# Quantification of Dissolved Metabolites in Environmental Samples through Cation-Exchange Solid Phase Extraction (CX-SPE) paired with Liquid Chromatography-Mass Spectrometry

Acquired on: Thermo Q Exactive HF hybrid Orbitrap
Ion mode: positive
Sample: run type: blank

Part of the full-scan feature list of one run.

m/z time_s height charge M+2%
165.102 1183 1.3e4 - -
175.119 1184 2.3e4 - -
371.197 1184 1.5e4 - -
85.051 1184 1.4e4 - -
365.207 1184 1.4e4 - -
147.055 1184 1.3e4 - -
285.228 1185 1.8e4 - -
60.067 1187 1.0e5 - -
152.047 1188 1.3e4 - -
134.071 1189 1.5e4 - -
137.071 1190 1.3e4 - -
101.079 1191 1.3e4 - -
86.072 1192 1.5e4 - -
398.840 1193 1.3e4 - -
296.052 1196 3.8e4 - -
362.023 1201 3.3e4 - -
416.842 1201 1.6e4 - -
121.029 1202 1.3e4 - -
227.212 1203 1.5e4 - -
444.850 1203 1.4e4 - -
154.123 1203 1.3e4 - -
322.867 1204 1.4e4 - -
155.107 1205 1.5e4 - -
105.045 1208 3.8e4 - -
141.102 1208 1.3e4 - -
536.165 1209 1.3e4 - -
474.268 1212 1.3e4 - -
352.259 1214 1.3e4 - -
262.872 1215 2.2e4 - -
198.896 1215 1.4e4 - -
304.175 1215 1.3e4 - -
105.045 1216 3.5e4 - -
167.107 1216 1.5e4 - -
82.945 1218 2.5e4 - -
108.081 1218 1.3e4 - -
486.865 1219 1.8e4 - -
366.874 1221 1.4e4 - -
135.067 1221 1.3e4 - -
127.061 1222 1.3e4 - -
239.149 1223 1.3e4 - -
